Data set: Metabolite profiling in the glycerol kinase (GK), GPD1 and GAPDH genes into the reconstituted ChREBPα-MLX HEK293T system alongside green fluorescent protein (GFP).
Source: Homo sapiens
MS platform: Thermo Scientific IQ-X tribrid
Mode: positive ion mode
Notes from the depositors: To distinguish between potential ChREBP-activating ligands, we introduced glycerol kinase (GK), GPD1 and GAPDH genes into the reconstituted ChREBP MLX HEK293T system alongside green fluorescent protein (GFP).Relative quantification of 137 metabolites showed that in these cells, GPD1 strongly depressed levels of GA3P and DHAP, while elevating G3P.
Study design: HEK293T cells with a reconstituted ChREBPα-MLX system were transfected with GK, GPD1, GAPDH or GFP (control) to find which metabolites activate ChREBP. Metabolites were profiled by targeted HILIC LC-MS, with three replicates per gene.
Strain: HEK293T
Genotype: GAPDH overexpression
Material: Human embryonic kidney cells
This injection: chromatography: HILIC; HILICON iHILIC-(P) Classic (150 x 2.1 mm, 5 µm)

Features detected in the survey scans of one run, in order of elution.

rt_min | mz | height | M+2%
8.11 | 405.199 | 1.3e5 | -
8.11 | 112.051 | 1.2e5 | -
8.11 | 264.048 | 1.1e5 | -
8.11 | 547.140 | 7.4e4 | -
8.13 | 442.050 | 1.6e5 | -
8.13 | 252.108 | 1.4e5 | -
8.13 | 199.017 | 1.3e5 | -
8.13 | 394.043 | 1.2e5 | -
8.13 | 250.998 | 1.0e5 | -
8.13 | 276.995 | 8.3e4 | -
8.13 | 258.984 | 8.1e4 | -
8.13 | 195.003 | 7.1e4 | -
8.13 | 544.249 | 5.7e4 | -
8.16 | 470.144 | 6.0e5 | -
8.16 | 255.065 | 3.6e5 | -
8.16 | 263.051 | 1.3e5 | -
8.16 | 235.093 | 1.3e5 | -
8.16 | 412.042 | 9.6e4 | -
8.16 | 351.041 | 9.1e4 | -
8.16 | 451.096 | 9.1e4 | -
8.16 | 106.086 | 6.4e4 | -
8.16 | 164.092 | 6.1e4 | -
8.16 | 416.054 | 5.5e4 | -
8.16 | 264.055 | 4.9e4 | -
8.16 | 345.141 | 4.8e4 | -
8.16 | 247.048 | 3.5e4 | -
8.18 | 296.117 | 2.0e5 | -
8.18 | 198.209 | 5.9e4 | -
8.18 | 310.096 | 3.7e4 | -
8.21 | 325.044 | 1.9e5 | -
8.21 | 336.123 | 1.7e5 | -
8.21 | 113.071 | 1.5e5 | -
8.21 | 490.226 | 1.4e5 | -
8.21 | 115.087 | 8.7e4 | -
8.21 | 250.051 | 5.3e4 | -
8.21 | 177.100 | 5.2e4 | -
8.21 | 184.038 | 3.6e4 | -
8.23 | 205.082 | 4.3e5 | -
8.23 | 191.066 | 3.7e5 | -
8.23 | 329.219 | 2.0e5 | -
8.23 | 560.080 | 1.3e5 | -
8.26 | 276.119 | 5.6e5 | -
8.26 | 187.071 | 4.0e5 | -
8.26 | 791.155 | 3.8e5 | -
8.26 | 305.081 | 3.6e5 | -
8.26 | 333.177 | 3.4e5 | -
8.26 | 425.045 | 3.1e5 | -
8.26 | 391.194 | 2.7e5 | -
8.26 | 244.166 | 2.7e5 | -
8.26 | 246.080 | 2.3e5 | -
8.26 | 148.080 | 2.1e5 | -
8.26 | 165.113 | 1.7e5 | -
8.26 | 272.172 | 1.5e5 | -
8.26 | 136.590 | 1.2e5 | -
8.26 | 242.043 | 1.2e5 | -
8.26 | 218.114 | 1.1e5 | -
8.26 | 362.084 | 9.6e4 | -
8.26 | 352.093 | 9.4e4 | -
8.26 | 296.065 | 8.2e4 | -
8.26 | 116.073 | 8.1e4 | -
8.26 | 249.064 | 7.8e4 | -
8.26 | 335.064 | 7.6e4 | -
8.26 | 158.081 | 7.2e4 | -
8.26 | 218.139 | 7.0e4 | -
8.26 | 149.064 | 6.5e4 | -
8.26 | 195.123 | 6.4e4 | -
8.26 | 665.119 | 5.1e4 | -
8.26 | 588.077 | 5.0e4 | -
8.26 | 131.082 | 5.0e4 | -
8.26 | 97.040 | 4.6e4 | -
8.26 | 306.077 | 4.5e4 | -
8.26 | 134.045 | 4.4e4 | -
8.26 | 582.820 | 4.2e4 | -
8.26 | 100.039 | 3.6e4 | -
8.26 | 283.122 | 3.5e4 | -
8.26 | 116.076 | 3.5e4 | -
8.28 | 646.045 | 3.2e5 | -
8.28 | 151.096 | 3.7e4 | -
8.31 | 630.071 | 2.3e5 | -
8.33 | 489.115 | 5.8e5 | -
8.33 | 126.055 | 4.0e5 | -
8.33 | 572.069 | 2.2e5 | -
8.33 | 96.044 | 1.9e5 | -
8.33 | 184.061 | 1.6e5 | -
8.33 | 98.060 | 1.5e5 | -
8.33 | 315.059 | 1.2e5 | -
8.33 | 284.053 | 1.1e5 | -
8.33 | 393.145 | 1.0e5 | -
8.33 | 97.028 | 8.4e4 | -
8.33 | 140.071 | 7.9e4 | -
8.33 | 127.039 | 7.4e4 | -
8.33 | 238.092 | 7.1e4 | -
8.33 | 152.021 | 6.5e4 | -
8.33 | 109.028 | 6.4e4 | -
8.33 | 248.032 | 6.4e4 | -
8.33 | 157.097 | 6.2e4 | -
8.33 | 365.208 | 4.6e4 | -
8.33 | 152.025 | 3.9e4 | -
8.33 | 139.087 | 3.9e4 | -
8.33 | 712.062 | 3.7e4 | -
8.36 | 336.141 | 1.9e5 | -
8.36 | 415.123 | 1.9e5 | -
8.36 | 342.079 | 1.6e5 | -
8.36 | 91.013 | 1.0e5 | -
8.36 | 857.080 | 9.4e4 | -
8.36 | 91.015 | 6.8e4 | -
8.36 | 841.106 | 5.1e4 | -
8.36 | 251.997 | 4.5e4 | -
8.36 | 185.092 | 4.5e4 | -
8.36 | 232.093 | 4.1e4 | -
8.36 | 269.108 | 4.1e4 | -
8.36 | 167.046 | 4.1e4 | -
8.38 | 132.079 | 3.4e5 | -
8.38 | 405.069 | 2.8e5 | -
8.38 | 363.188 | 2.3e5 | -
8.38 | 132.081 | 2.0e5 | -
8.38 | 235.093 | 1.9e5 | -
8.38 | 508.172 | 1.6e5 | -
8.38 | 827.082 | 1.5e5 | -
8.38 | 606.146 | 1.0e5 | -
8.38 | 105.769 | 6.4e4 | -
8.38 | 105.771 | 5.7e4 | -
8.38 | 108.044 | 4.5e4 | -
8.38 | 123.980 | 4.1e4 | -
8.38 | 115.050 | 3.8e4 | -
8.38 | 133.105 | 3.4e4 | -
8.38 | 473.140 | 3.2e4 | -
8.41 | 249.999 | 6.1e5 | -
8.41 | 325.103 | 6.0e5 | -
8.41 | 195.017 | 4.0e5 | -
8.41 | 231.989 | 3.9e5 | -
8.41 | 216.015 | 3.0e5 | -
8.41 | 234.025 | 2.7e5 | -
8.41 | 461.036 | 1.5e5 | -
8.41 | 445.062 | 1.5e5 | -
8.41 | 519.128 | 1.4e5 | -
8.41 | 483.047 | 1.2e5 | -
8.41 | 367.079 | 8.3e4 | -
8.41 | 307.092 | 8.0e4 | -
8.41 | 343.113 | 6.5e4 | -
8.41 | 211.232 | 6.3e4 | -
8.41 | 377.099 | 6.1e4 | -
8.41 | 656.097 | 4.1e4 | -
8.41 | 616.104 | 3.9e4 | -
8.41 | 111.092 | 3.6e4 | -
8.43 | 133.074 | 2.7e5 | -
8.43 | 257.042 | 1.5e5 | -
8.43 | 468.079 | 7.6e4 | -
8.43 | 672.071 | 3.9e4 | -
8.43 | 86.071 | 3.9e4 | -
8.43 | 267.047 | 3.6e4 | -
8.43 | 246.156 | 3.5e4 | -
8.46 | 239.032 | 5.0e5 | -
8.46 | 262.104 | 3.1e5 | -
8.46 | 114.070 | 1.5e5 | -
8.46 | 115.063 | 1.4e5 | -
8.46 | 114.071 | 1.3e5 | -
8.46 | 132.071 | 1.2e5 | -
8.46 | 479.247 | 1.0e5 | -
8.46 | 826.191 | 9.5e4 | -
8.46 | 114.061 | 8.0e4 | -
8.46 | 123.044 | 7.1e4 | -
8.46 | 132.084 | 6.7e4 | -
8.46 | 250.051 | 5.1e4 | -
8.46 | 114.072 | 4.5e4 | -
8.46 | 221.021 | 4.4e4 | -
8.46 | 261.037 | 3.3e4 | -
8.48 | 277.140 | 3.9e5 | -
8.48 | 322.107 | 3.5e5 | -
8.48 | 112.051 | 3.3e5 | -
8.48 | 260.136 | 1.5e5 | -
8.48 | 282.119 | 1.2e5 | -
8.48 | 347.168 | 9.8e4 | -
8.48 | 329.194 | 8.7e4 | -
8.48 | 291.119 | 8.1e4 | -
8.48 | 318.178 | 7.6e4 | -
8.48 | 264.102 | 7.3e4 | -
8.48 | 182.191 | 5.1e4 | -
8.48 | 300.085 | 4.8e4 | -
8.48 | 218.150 | 4.1e4 | -
8.51 | 274.092 | 3.8e5 | -
8.51 | 292.103 | 2.2e5 | -
8.51 | 131.118 | 1.6e5 | -
8.51 | 407.160 | 9.2e4 | -
8.51 | 499.117 | 8.2e4 | -
8.51 | 102.066 | 5.7e4 | -
8.51 | 201.111 | 5.3e4 | -
8.51 | 321.130 | 4.4e4 | -
8.51 | 301.188 | 3.4e4 | -
8.53 | 221.077 | 3.2e5 | -
8.53 | 192.033 | 1.7e5 | -
8.53 | 121.966 | 6.2e4 | -
8.53 | 401.062 | 5.2e4 | -
8.53 | 231.027 | 5.1e4 | -
8.56 | 416.861 | 3.3e5 | -
8.56 | 196.961 | 2.4e5 | -
8.56 | 146.981 | 1.8e5 | -
8.56 | 349.055 | 1.5e5 | -
8.56 | 400.902 | 1.3e5 | -
8.56 | 469.107 | 1.2e5 | -
